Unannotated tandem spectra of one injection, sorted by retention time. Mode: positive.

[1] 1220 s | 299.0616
40-100% | 81.0697 / 95.0854 / 109.1011 / 129.0538 / 171.1150 / 211.1113 / 211.1474 / 243.1380 / 253.1946 / 271.2073 / 281.1894

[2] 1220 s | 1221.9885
40-100% | 247.9325 / 250.9121
10-40% | 95.0101 / 245.9366 / 248.9160 / 265.9428 / 391.9324 / 533.9362 / 553.9423
0-10% | 283.9100 / 371.9249 / 389.9355 / 392.9156 / 878.0215

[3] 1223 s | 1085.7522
40-100% | 82.0221 / 542.4527

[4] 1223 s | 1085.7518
40-100% | 96.9557 / 114.0550 / 143.0887 / 226.1646 / 243.9764 / 339.0356 / 343.0594 / 499.8148 / 514.6972 / 563.8177 / 608.3868 / 625.4866 / 787.2466 / 1038.9946

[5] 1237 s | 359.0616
40-100% | 268.9786 / 286.9892 / 359.0619
10-40% | 283.0307 / 285.0099 / 288.9684 / 304.9999
0-10% | 91.0558 / 269.9788 / 272.9732 / 287.9892 / 290.9476 / 303.0203 / 345.0098

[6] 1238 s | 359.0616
40-100% | 268.9787 / 286.9893 / 359.0620
10-40% | 269.9789 / 283.0309 / 285.0101 / 287.9893 / 288.9685 / 305.0000
0-10% | 91.0558 / 272.9736 / 303.0206 / 306.0003 / 345.0100

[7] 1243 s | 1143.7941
40-100% | 55.0631 / 65.9186 / 98.9806 / 119.0277 / 125.9237 / 174.0698 / 186.1216 / 341.9691 / 365.7563 / 377.8993 / 439.0670 / 684.3917 / 949.1541 / 1140.5784

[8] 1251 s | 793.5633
40-100% | 215.9185

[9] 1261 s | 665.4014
40-100% | 243.0839 / 423.3259 / 665.4028
10-40% | 167.0315 / 211.0577 / 424.3289
0-10% | 139.0366 / 244.0868 / 445.3076 / 559.3371 / 591.3643 / 592.3675

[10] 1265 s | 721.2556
40-100% | 171.0472 / 247.0450 / 323.0764
10-40% | 171.0144 / 229.0182 / 230.9973 / 467.1224 / 525.1104 / 543.1207 / 619.1746
0-10% | 195.0838 / 249.0081 / 287.0583 / 303.0518

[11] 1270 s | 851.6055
40-100% | 851.6653
10-40% | 851.4981
0-10% | 851.4045 / 851.8103

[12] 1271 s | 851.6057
40-100% | 851.6607
10-40% | 851.4947
0-10% | 851.4025 / 851.8086

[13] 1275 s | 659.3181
40-100% | 571.2519
10-40% | 529.2005 / 571.1611
0-10% | 497.1712 / 513.2764 / 573.3109 / 617.3351

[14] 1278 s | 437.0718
40-100% | 268.9784 / 286.9890 / 304.9995 / 361.0410
10-40% | 269.9783 / 285.0097 / 287.9892 / 288.9682 / 303.0204 / 345.0096 / 362.0419 / 379.0516
0-10% | 91.0557 / 305.9998

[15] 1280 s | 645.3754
40-100% | 527.3126
10-40% | 499.3178 / 500.3223 / 528.3164 / 559.3386 / 585.3369 / 601.4056 / 602.3930
0-10% | 515.3508 / 527.2476 / 557.3378 / 560.3409 / 570.2981 / 586.3419

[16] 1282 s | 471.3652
40-100% | 471.3654
0-10% | 139.1121 / 171.0065 / 189.0167 / 211.1316 / 301.1441 / 315.1602 / 329.1769 / 359.1447 / 415.2723

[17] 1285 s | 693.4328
40-100% | 423.3254 / 424.3288 / 575.3699 / 619.3836
10-40% | 152.0443 / 195.0628 / 197.0419 / 239.0891 / 271.1149 / 445.3069 / 446.3106 / 576.3733 / 620.3870
0-10% | 211.0581

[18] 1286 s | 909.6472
40-100% | 359.8031 / 481.0938 / 489.7065 / 554.2487 / 680.5837

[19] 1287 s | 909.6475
40-100% | 909.5319 / 909.7167
0-10% | 909.4234 / 909.8711

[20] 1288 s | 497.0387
40-100% | 344.9766 / 402.9972 / 421.0079
10-40% | 346.9552 / 439.0175
0-10% | 169.0680 / 229.0685 / 362.9878 / 364.9664 / 402.9310 / 402.9531 / 408.2238 / 420.9372 / 497.0376

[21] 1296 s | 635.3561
40-100% | 314.1855 / 575.3187
10-40% | 249.1837 / 313.1772 / 329.1397 / 449.1568 / 505.2356 / 519.3262 / 561.3004 / 575.2299 / 592.3268
0-10% | 241.1575 / 299.1646 / 593.3342

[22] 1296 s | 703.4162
40-100% | 473.2654 / 529.3278 / 572.3286
10-40% | 542.2997 / 543.3224 / 557.3629 / 573.3349 / 575.3513 / 600.3452 / 615.3871 / 617.4025
0-10% | 474.2795 / 585.3697 / 661.3998

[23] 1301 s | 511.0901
40-100% | 93.0364 / 167.0887 / 169.0680 / 345.0096 / 417.0491
10-40% | 91.0573 / 285.0100 / 342.9974 / 419.0289
0-10% | 79.0219 / 116.0526 / 303.0202 / 401.0174 / 435.0607

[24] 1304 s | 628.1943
40-100% | 236.1492 / 418.3182 / 446.3481
10-40% | 144.1012 / 350.2397 / 400.3088 / 428.3424
0-10% | 127.1187 / 132.9972 / 204.0522 / 349.2383 / 467.1541 / 514.4806 / 549.9084

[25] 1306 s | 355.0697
40-100% | 91.0584 / 285.0098
10-40% | 114.0733 / 268.9784 / 286.9891 / 303.0204 / 327.1957
0-10% | 73.0477 / 93.0376 / 109.0679 / 266.9988 / 304.9990 / 355.0668

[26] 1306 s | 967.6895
40-100% | 74.0800 / 108.1277 / 108.8692 / 260.0365 / 310.8300 / 381.3270 / 639.0539 / 679.9156 / 693.7828 / 725.5468 / 776.2745 / 822.9722 / 870.6876 / 964.5226

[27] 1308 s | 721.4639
40-100% | 423.3263 / 603.4233 / 647.4191
10-40% | 167.0690 / 180.0756 / 223.0941 / 225.0726 / 299.1470 / 445.3067 / 561.3741 / 603.3244 / 604.4261
0-10% | 424.3348 / 648.4230

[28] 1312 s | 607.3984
40-100% | 547.2877
10-40% | 460.2253 / 461.2332 / 548.2741
0-10% | 447.2171 / 459.2165 / 462.2375 / 473.2348 / 487.2512 / 547.1666 / 547.2039 / 548.2067 / 549.2776 / 575.2853

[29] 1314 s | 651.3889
40-100% | 503.3159
10-40% | 233.1541 / 415.2348 / 445.2497 / 449.2678 / 471.2889 / 489.3020 / 493.2701 / 501.3109 / 505.3326 / 531.3489 / 549.3235 / 563.3566 / 591.3896

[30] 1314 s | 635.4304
40-100% | 314.1855
10-40% | 249.1853 / 299.1618
0-10% | 241.1567 / 271.1309 / 313.1777 / 329.1353 / 331.1568

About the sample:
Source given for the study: environmental samples
Acquired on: Q Exactive
Preparation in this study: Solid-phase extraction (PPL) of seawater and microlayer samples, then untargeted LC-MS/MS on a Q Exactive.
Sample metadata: setting: seaspray mesocosm; extract: solid-phase extraction (PPL); material: total organic matter
Data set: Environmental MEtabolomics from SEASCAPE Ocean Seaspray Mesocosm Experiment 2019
